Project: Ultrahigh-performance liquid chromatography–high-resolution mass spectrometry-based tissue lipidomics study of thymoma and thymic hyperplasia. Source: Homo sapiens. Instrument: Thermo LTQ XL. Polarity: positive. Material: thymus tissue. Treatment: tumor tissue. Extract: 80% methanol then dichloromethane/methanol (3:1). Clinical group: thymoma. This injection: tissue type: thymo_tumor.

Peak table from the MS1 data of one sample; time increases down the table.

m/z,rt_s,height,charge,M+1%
125.986,11,4.6e4,-,-
429.397,20,1.2e4,-,-
111.091,21,3.7e4,-,-
675.675,24,1.6e4,-,-
422.303,25,4.8e4,-,-
189.103,25,4.4e4,-,-
767.687,25,3.5e4,1,49
228.196,25,3.2e4,-,-
382.332,25,2.3e4,-,-
412.379,25,2.0e4,-,-
330.337,25,1.8e4,-,-
336.326,25,1.2e4,-,-
1014.745,26,1.2e5,-,-
1014.344,26,1.2e5,-,-
1014.946,26,9.2e4,-,-
958.726,26,8.3e4,-,-
1014.143,26,7.5e4,1,71
958.922,26,7.1e4,-,-
1198.147,26,6.8e4,2,74
959.122,26,6.6e4,-,-
1197.901,26,4.9e4,2,190
959.326,26,3.6e4,-,-
1013.940,26,2.6e4,-,-
988.738,26,1.4e4,-,-
356.352,26,1.3e4,-,-
684.255,27,8.0e4,-,-
1040.599,27,6.6e4,1,39
761.387,27,4.1e4,-,-
789.669,27,3.3e4,-,-
248.150,29,7.4e4,-,-
689.210,29,6.6e4,-,-
144.102,29,5.7e4,-,-
249.156,29,5.2e4,-,-
229.155,29,4.3e4,-,-
388.234,29,3.4e4,-,-
269.089,29,2.7e4,-,-
258.111,29,2.4e4,-,-
198.862,30,9.3e4,-,-
146.117,30,6.9e4,-,-
196.866,30,6.8e4,-,-
208.891,30,6.3e4,-,-
437.234,30,5.8e4,-,-
388.253,30,2.7e4,-,-
237.973,30,2.7e4,-,-
338.323,30,1.7e4,-,-
393.208,30,1.1e5,-,-
206.894,30,9.8e4,-,-
218.920,30,9.6e4,-,-
143.048,30,8.3e4,-,-
132.003,30,7.4e4,-,-
123.971,30,6.3e4,-,-
200.143,30,5.9e4,-,-
162.109,30,4.9e4,-,-
227.945,30,4.8e4,-,-
585.115,30,3.1e4,-,-
212.839,30,2.4e4,-,-
285.903,30,2.2e4,-,-
432.279,30,1.6e4,-,-
185.960,31,1.2e5,-,-
283.742,31,1.1e5,-,-
261.131,31,8.8e4,-,-
409.182,31,7.8e4,-,-
105.103,31,7.4e4,-,-
453.207,31,6.8e4,-,-
291.070,31,6.3e4,-,-
172.094,31,6.2e4,-,-
234.894,31,5.8e4,-,-
181.010,31,5.4e4,-,-
300.884,31,4.9e4,-,-
154.880,31,4.8e4,-,-
245.181,31,4.1e4,-,-
284.911,31,3.8e4,-,-
365.105,31,3.7e4,-,-
166.123,31,3.6e4,-,-
287.939,31,3.2e4,-,-
497.233,31,2.9e4,-,-
352.897,31,2.9e4,-,-
162.050,31,2.8e4,-,-
338.334,31,2.7e4,-,-
254.137,31,2.5e4,-,-
541.260,31,2.3e4,-,-
585.290,31,2.1e4,-,-
543.133,31,2.1e4,-,-
120.102,31,1.9e4,-,-
524.822,31,1.9e4,-,-
287.244,31,1.7e4,-,-
198.355,31,1.7e4,-,-
283.548,31,1.4e4,-,-
362.925,31,1.4e4,-,-
191.040,32,9.1e4,-,-
198.274,32,8.8e4,-,-
222.868,32,7.9e4,-,-
210.050,32,7.6e4,-,-
321.131,32,7.3e4,-,-
164.909,32,6.6e4,-,-
164.030,32,5.5e4,-,-
200.145,32,5.5e4,-,-
150.014,32,5.0e4,-,-
114.892,32,4.7e4,-,-
118.088,32,4.4e4,-,-
130.097,32,4.4e4,-,-
160.035,32,4.2e4,-,-
104.094,32,4.0e4,-,-
169.058,32,3.8e4,-,-
453.214,32,3.8e4,-,-
292.198,32,3.5e4,-,-
191.077,32,3.4e4,-,-
104.085,32,3.3e4,-,-
214.836,32,2.8e4,-,-
207.014,32,2.8e4,-,-
284.221,32,2.7e4,-,-
271.965,32,2.6e4,-,-
290.855,32,2.5e4,-,-
307.044,32,2.4e4,-,-
274.883,32,2.3e4,-,-
243.919,32,2.3e4,-,-
177.025,32,2.2e4,-,-
300.202,32,2.1e4,-,-
241.497,32,1.7e4,-,-
104.198,32,1.4e4,-,-
204.120,33,6.1e4,-,-
134.019,33,5.9e4,-,-
235.181,33,5.5e4,-,-
277.105,33,5.2e4,-,-
310.913,33,4.5e4,-,-
294.939,33,4.4e4,-,-
105.112,33,4.4e4,-,-
176.041,33,4.1e4,-,-
248.872,33,4.1e4,-,-
207.998,33,3.8e4,-,-
224.865,33,3.7e4,-,-
244.054,33,3.4e4,-,-
104.093,33,3.3e4,-,-
177.000,33,3.0e4,-,-
192.040,33,2.9e4,-,-
358.842,33,2.1e4,-,-
238.841,33,2.1e4,-,-
315.424,33,2.1e4,-,-
104.080,33,1.9e4,-,-
104.168,33,1.8e4,-,-
104.148,33,1.5e4,-,-
152.022,34,1.2e5,-,-
130.086,34,8.1e4,-,-
189.160,34,7.7e4,-,-
205.097,34,7.7e4,-,-
262.238,34,6.7e4,-,-
105.042,34,6.0e4,-,-
190.912,34,5.3e4,-,-
426.146,34,3.9e4,-,-
250.178,34,3.9e4,-,-
104.124,34,3.6e4,-,-
104.071,34,3.5e4,-,-
196.983,34,2.7e4,-,-
312.251,34,2.6e4,-,-
344.228,34,2.4e4,-,-
108.948,34,2.2e4,-,-
172.133,34,2.1e4,-,-
338.328,34,2.1e4,-,-
252.137,34,1.5e4,-,-
104.061,34,1.5e4,-,-
283.839,34,1.5e4,-,-
793.089,34,1.4e4,-,-
283.645,34,1.2e4,-,-
192.025,35,1.2e5,-,-
150.977,35,7.2e4,-,-
429.325,35,3.8e4,-,-
965.977,35,3.2e4,-,-
163.978,35,3.0e4,-,-
290.212,35,2.7e4,-,-
618.326,35,2.3e4,-,-
214.007,35,2.2e4,-,-
226.025,35,2.2e4,-,-
618.226,35,2.2e4,-,-
166.083,35,2.1e4,-,-
207.051,35,1.4e4,-,-
399.243,36,9.5e4,-,-
290.269,36,9.2e4,1,17
133.060,36,8.0e4,-,-
200.148,36,5.3e4,-,-
258.900,36,3.9e4,-,-
312.230,36,3.5e4,-,-
530.272,36,2.9e4,-,-
228.196,36,2.8e4,-,-
823.365,36,2.7e4,-,-
118.088,36,2.7e4,-,-
682.427,37,9.0e4,1,40
498.258,37,8.5e4,1,37
671.506,37,7.7e4,1,38
400.282,37,6.3e4,-,-
188.176,37,5.6e4,-,-
487.337,37,4.2e4,-,-
433.249,37,4.2e4,-,-
394.296,37,3.8e4,-,-
235.181,37,3.2e4,-,-
715.546,37,3.1e4,-,-
576.314,37,2.4e4,-,-
467.023,37,1.8e4,-,-
465.026,37,1.8e4,-,-
178.059,37,1.7e4,-,-
715.532,37,9.1e4,1,46
198.278,37,7.6e4,-,-
197.101,37,5.5e4,-,-
828.417,37,4.8e4,1,55
774.509,37,4.1e4,-,-
660.445,37,4.0e4,-,-
671.517,37,3.8e4,-,-
768.535,37,3.8e4,-,-
755.489,37,3.6e4,-,-
770.458,37,3.5e4,-,-
273.494,37,2.8e4,-,-
406.351,37,2.8e4,-,-
759.561,37,2.7e4,-,-
446.094,37,2.7e4,-,-
1024.777,37,2.3e4,-,-
376.263,37,2.2e4,-,-
429.338,37,1.6e4,-,-
444.096,38,4.3e4,-,-
605.498,38,4.1e4,-,-
644.450,38,4.1e4,1,48
606.502,38,3.7e4,-,-
851.397,38,3.5e4,1,53
230.175,38,3.3e4,-,-
828.433,38,2.8e4,-,-
528.296,38,2.6e4,-,-
546.303,38,2.2e4,-,-
198.197,38,1.9e4,-,-
274.719,38,1.7e4,-,-
449.347,38,1.6e4,-,-
133.097,38,1.6e4,-,-
376.258,39,4.3e4,1,41
244.263,39,3.4e4,-,-
479.371,39,3.3e4,-,-
391.352,39,2.7e4,-,-
846.439,39,2.5e4,-,-
213.075,39,1.4e4,-,-
275.599,39,1.3e4,-,-
274.763,39,1.2e4,-,-
275.285,40,8.0e4,-,-
318.310,40,7.5e4,-,-
304.300,40,7.5e4,-,-
318.291,40,5.5e4,-,-
518.324,40,3.2e4,-,-
437.201,40,3.1e4,-,-
453.149,40,2.5e4,-,-
200.238,40,2.1e4,-,-
316.285,41,1.2e5,1,14
421.322,41,4.6e4,-,-
130.050,41,3.5e4,-,-
405.215,41,2.7e4,-,-
186.222,41,2.3e4,-,-
256.264,42,6.0e4,-,-
274.310,42,2.6e4,-,-
176.122,42,2.1e4,-,-
397.269,42,2.1e4,-,-
412.338,42,1.8e4,-,-
455.175,42,1.5e4,-,-
146.117,42,1.1e4,-,-
274.300,43,5.1e4,-,-
301.178,43,3.7e4,-,-
285.204,43,2.5e4,-,-
450.203,43,1.7e4,-,-
175.144,43,1.3e4,-,-
435.155,43,1.3e4,-,-
280.248,44,9.7e4,-,-
324.274,44,3.6e4,-,-
729.417,44,2.8e4,-,-
294.243,44,2.6e4,-,-
752.513,44,2.3e4,-,-
526.301,44,2.2e4,-,-
773.444,44,2.0e4,-,-
158.165,44,2.0e4,-,-
796.541,44,1.5e4,-,-
641.365,44,6.8e4,1,28
315.301,44,5.7e4,-,-
407.340,44,5.5e4,-,-
708.487,44,4.3e4,-,-
685.390,44,4.3e4,1,58
314.342,44,3.8e4,-,-
527.299,44,3.5e4,-,-
263.222,44,1.4e4,-,-
493.312,45,1.0e5,-,-
320.256,45,9.9e4,1,18
317.115,45,8.0e4,-,-
664.461,45,6.7e4,1,31
258.280,45,4.6e4,-,-
537.338,45,2.7e4,-,-
660.487,45,2.2e4,-,-
328.357,45,1.8e4,-,-
270.244,45,1.8e4,-,-
593.364,45,1.7e4,-,-
382.316,45,1.6e4,-,-
338.290,45,1.6e4,-,-
581.364,45,1.4e4,-,-
637.389,45,1.3e4,-,-
272.296,45,1.1e4,-,-
318.241,46,1.2e5,-,-
316.321,46,9.4e4,1,14
407.337,46,7.5e4,1,20
301.141,46,7.4e4,-,-
572.435,46,4.2e4,1,32
198.276,46,3.4e4,-,-
616.461,46,3.4e4,-,-
332.331,46,3.3e4,-,-
505.312,46,3.3e4,-,-
200.149,46,2.6e4,-,-
568.338,46,2.3e4,-,-
549.338,46,2.2e4,-,-
390.336,46,1.8e4,-,-
638.328,46,1.8e4,-,-
397.200,46,1.8e4,-,-
787.457,46,1.4e4,-,-
205.086,46,1.2e4,-,-
966.003,46,1.2e4,-,-
564.293,46,1.2e4,-,-
484.383,47,9.9e4,1,14
214.253,47,7.1e4,-,-
372.311,47,6.7e4,-,-
341.316,47,6.2e4,1,19
528.409,47,4.6e4,1,34
766.528,47,3.8e4,1,42
810.555,47,3.4e4,-,-
506.252,47,3.0e4,-,-
461.285,47,2.7e4,-,-
743.431,47,2.5e4,-,-
392.315,47,2.5e4,-,-
718.528,47,2.0e4,-,-
357.260,47,1.9e4,-,-
854.581,47,1.6e4,-,-
695.431,47,1.5e4,-,-
762.555,47,1.5e4,-,-
276.232,47,1.2e4,-,-
398.361,47,1.1e4,-,-
440.358,48,1.2e5,1,21
361.235,48,9.9e4,1,11
678.477,48,9.2e4,1,33
126.102,48,8.9e4,-,-
384.311,48,7.4e4,1,18
428.336,48,6.5e4,1,31
722.503,48,5.6e4,1,27
354.336,48,5.4e4,1,19
611.353,48,3.8e4,-,-
674.504,48,3.1e4,1,36
417.260,48,3.1e4,-,-
472.361,48,2.8e4,-,-
655.379,48,2.7e4,1,42
373.234,48,2.6e4,-,-
416.336,48,2.5e4,-,-
468.307,48,1.7e4,-,-
651.406,48,1.6e4,-,-
325.321,48,1.3e4,-,-
364.261,48,1.2e4,-,-
286.274,48,1.1e4,-,-
634.451,49,1.2e5,1,28
586.451,49,7.0e4,1,29
630.477,49,6.0e4,1,29
409.353,49,5.0e4,-,-
284.295,49,3.3e4,-,-
288.200,49,3.2e4,-,-
699.406,49,2.7e4,1,41
329.209,49,2.6e4,-,-
563.354,49,2.5e4,-,-
562.317,49,2.4e4,-,-
607.379,49,2.2e4,-,-
228.269,49,2.1e4,-,-
291.253,49,1.9e4,-,-
148.116,49,1.3e4,-,-
820.596,49,1.1e4,-,-
542.425,50,1.0e5,1,28
418.388,50,9.0e4,1,20
284.331,50,5.1e4,-,-
530.286,50,4.6e4,-,-
494.324,50,3.5e4,1,27
567.328,50,3.1e4,-,-
519.327,50,2.7e4,-,-
324.290,50,2.1e4,-,-
523.302,50,1.9e4,-,-
264.254,50,1.9e4,-,-
436.187,50,1.8e4,-,-
534.284,50,1.8e4,-,-
313.235,50,1.7e4,-,-
776.571,50,1.4e4,-,-
502.373,51,1.2e5,1,19
458.347,51,7.8e4,1,18
444.403,51,4.6e4,-,-
431.275,51,4.2e4,-,-
450.356,51,4.1e4,1,24
475.302,51,3.2e4,-,-
371.363,51,1.9e4,-,-
479.275,51,1.9e4,-,-
570.354,51,1.5e4,-,-
459.328,51,1.3e4,-,-
546.354,52,7.5e4,1,27
495.426,52,5.1e4,1,30
576.331,52,4.7e4,1,22
316.309,52,4.6e4,-,-
415.302,52,2.6e4,-,-
688.517,52,2.5e4,1,44
281.295,52,2.2e4,-,-
341.353,52,1.9e4,-,-
732.544,52,1.8e4,-,-
